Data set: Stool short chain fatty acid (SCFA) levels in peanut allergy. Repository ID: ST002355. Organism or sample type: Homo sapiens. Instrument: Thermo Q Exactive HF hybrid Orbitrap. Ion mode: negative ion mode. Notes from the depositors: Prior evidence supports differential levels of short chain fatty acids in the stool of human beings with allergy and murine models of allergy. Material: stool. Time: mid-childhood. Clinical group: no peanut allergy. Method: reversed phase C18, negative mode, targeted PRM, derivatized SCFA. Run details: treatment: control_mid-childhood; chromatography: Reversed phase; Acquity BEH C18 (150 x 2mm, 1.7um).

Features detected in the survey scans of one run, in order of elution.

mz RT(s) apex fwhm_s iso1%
396.8913 489 1.8e4 3 -
247.9235 489 1.7e4 2 -
230.8996 489 1.5e4 2 -
291.8837 489 1.4e4 3 -
248.0677 489 1.3e4 2 -
316.9063 489 1.1e4 2 -
255.0695 489 8.7e3 1 -
290.8735 489 7.7e3 2 -
160.9346 489 7.0e3 2 -
151.0391 489 6.9e3 2 -
176.8834 489 6.4e3 2 -
252.9966 489 1.9e4 4 -
217.8654 489 1.9e4 4 -
176.8166 489 1.8e4 5 -
265.9105 489 1.4e4 3 -
230.7660 489 1.1e4 2 -
211.0971 489 1.1e4 3 -
325.9012 489 9.9e3 3 -
399.9201 489 9.3e3 3 -
257.1032 489 9.1e3 2 -
342.9477 489 8.8e3 2 -
172.0971 489 8.6e3 3 -
162.0188 489 7.4e3 2 -
159.8929 489 7.3e3 2 -
267.1062 489 7.0e3 1 -
488.8290 489 6.6e3 2 -
288.9004 489 6.6e3 2 -
436.8775 490 1.6e4 3 -
376.9038 490 1.2e4 2 -
362.1725 490 8.5e3 2 -
156.8945 490 7.7e3 2 -
438.8743 490 7.2e3 2 -
266.9099 490 6.9e3 2 -
255.9218 490 1.4e4 4 -
312.0994 490 1.1e4 2 -
298.8875 490 1.0e4 3 -
157.0497 490 9.7e3 2 -
154.9896 490 8.5e3 2 -
287.9057 490 7.0e3 2 -
235.9443 490 2.4e4 4 -
248.9188 490 1.8e4 4 -
429.8600 490 1.4e4 3 -
329.1430 490 1.3e4 3 -
469.9132 490 1.1e4 2 -
341.1429 491 2.4e4 4 -
246.9364 491 1.1e4 3 -
292.0344 491 1.1e4 2 -
393.1723 491 1.1e4 3 -
427.8587 491 9.7e3 3 -
390.9019 491 8.2e3 3 -
226.9176 491 1.9e4 4 -
154.0136 491 1.2e4 4 -
162.8926 491 1.1e4 3 -
308.9164 491 2.3e4 6 -
311.9346 491 1.7e4 4 -
343.8673 491 1.5e4 4 -
401.9257 491 1.5e4 3 -
361.9982 491 2.2e4 3 -
401.0276 491 2.0e4 2 -
442.8944 491 1.6e4 6 -
313.1235 492 2.7e4 4 -
254.9265 492 2.4e4 7 -
307.0315 492 2.3e4 5 -
196.9464 492 2.2e4 2 -
327.0013 492 2.0e4 4 -
288.9366 492 1.8e4 4 -
324.9987 492 2.6e4 2 -
289.1001 492 2.5e4 5 -
340.1036 492 2.5e4 3 -
332.9221 492 2.2e4 5 -
305.0336 492 1.9e4 5 -
225.5720 492 1.9e4 3 -
182.9767 493 2.0e4 4 -
263.0047 493 2.0e4 4 -
394.8914 493 1.9e4 6 -
174.9141 493 1.7e4 9 -
420.0122 493 1.6e4 3 -
333.0348 493 2.7e4 3 -
440.8895 493 2.4e4 3 -
459.1580 493 2.1e4 4 -
339.0877 493 2.5e4 4 -
254.9169 494 2.4e4 5 -
208.9314 494 2.2e4 6 -
208.9341 494 2.1e4 73 -
176.9514 494 1.7e4 32 -
260.0775 494 2.6e4 5 -
312.1202 494 2.4e4 5 -
208.0723 494 2.4e4 70 -
319.9870 494 2.1e4 3 -
290.1075 494 1.4e4 2 -
351.9693 494 2.7e4 6 -
340.1035 494 1.8e4 1 -
352.1515 494 1.6e4 2 -
227.9661 494 1.4e4 3 -
327.9213 495 2.6e4 12 -
174.9960 495 1.7e4 3 -
154.0136 495 1.4e4 6 -
252.9966 495 2.2e4 62 -
288.9367 495 1.3e4 61 -
168.9482 495 7.1e3 49 -
154.9178 495 1.8e4 17 -
326.9039 495 1.7e4 37 -
340.0243 495 1.3e4 2 -
299.9192 496 2.4e4 70 -
253.9551 496 2.0e4 49 -
321.9849 496 1.6e4 2 -
228.9026 496 1.6e4 61 -
231.3310 496 1.5e4 1 -
246.9363 496 1.4e4 36 -
230.7660 496 1.3e4 1 -
156.9244 496 1.3e4 26 -
325.9012 496 1.3e4 35 -
163.9405 496 9.4e3 3 -
224.0889 496 8.5e3 2 -
235.9442 496 2.6e4 63 -
335.8912 496 2.3e4 63 -
494.1200 496 2.1e4 2 -
375.8781 496 1.9e4 61 -
343.9062 496 1.6e4 61 -
311.9346 496 1.6e4 61 -
154.8976 496 1.6e4 24 -
182.8994 496 1.4e4 60 -
359.8714 496 1.3e4 59 -
248.8999 496 1.2e4 40 -
235.8612 496 1.1e4 10 -
243.1237 496 1.0e4 8 -
322.9045 496 1.0e4 3 -
213.0225 496 1.0e4 2 -
399.9201 496 9.9e3 36 -
275.9062 496 9.8e3 12 -
282.9498 496 9.3e3 59 -
346.9533 496 8.6e3 2 -
166.0137 496 7.1e3 19 -
248.9187 496 1.9e4 61 -
181.9465 496 1.6e4 19 -
182.9879 496 1.4e4 2 -
250.1449 496 1.3e4 39 -
316.9063 496 1.3e4 2 -
317.8924 496 7.7e3 17 -
242.8747 496 7.7e3 1 -
403.8785 496 9.8e3 33 -
390.9018 496 6.7e3 15 -
266.9101 496 6.4e3 10 -
254.9056 496 5.6e3 3 -
214.1071 497 1.1e4 22 -
234.1579 497 8.3e3 4 -
197.0813 497 7.0e3 20 -
324.9989 497 5.5e3 2 -
468.8970 497 5.9e3 9 -
180.8124 497 5.6e3 5 -
247.9236 497 1.4e4 60 -
182.9767 497 1.3e4 61 -
221.9026 497 8.4e3 58 -
234.7611 497 6.7e3 2 -
282.9537 497 6.7e3 57 -
218.9341 497 6.5e3 44 -
245.1030 497 5.7e3 4 -
263.8895 497 5.1e3 2 -
293.8850 498 1.4e4 59 -
362.8757 498 1.1e4 4 -
299.1324 498 8.3e3 8 -
290.8736 498 8.1e3 59 -
234.9341 498 6.0e3 3 -
222.9110 498 5.3e3 3 -
241.8824 498 1.5e4 59 -
309.8797 498 1.3e4 53 -
257.0654 498 1.0e4 9 -
171.1019 498 9.2e3 59 -
279.9548 498 8.9e3 30 -
240.9108 498 7.7e3 25 -
316.8875 498 5.5e3 10 -
181.9313 498 5.3e3 2 -
174.0013 498 8.7e3 59 -
179.9020 498 6.0e3 30 -
391.0451 498 5.8e3 7 -
445.1118 498 5.5e3 1 -
411.8940 498 5.3e3 7 -
369.1380 498 5.1e3 9 -
295.8819 499 5.9e3 10 -
315.8640 499 5.8e3 5 -
299.0960 499 5.6e3 2 -
321.1920 499 5.7e3 8 -
283.9471 499 5.1e3 3 -
171.8312 499 7.2e3 7 -
387.8759 499 5.6e3 8 -
323.9006 499 7.9e3 58 -
215.9262 499 5.9e3 6 -
224.9128 499 5.2e3 2 -
273.9235 499 5.1e3 4 -
297.1167 500 1.9e4 4 -
180.9229 500 6.2e3 38 -
202.9179 500 5.3e3 6 -
323.0572 500 2.2e4 9 -
225.0470 500 1.5e4 4 -
393.0822 500 1.0e4 2 -
271.1553 500 6.2e3 4 -
296.1482 500 6.0e3 2 -
299.0266 500 7.6e3 3 -
193.9316 500 5.8e3 3 -
204.9562 501 5.8e3 15 -
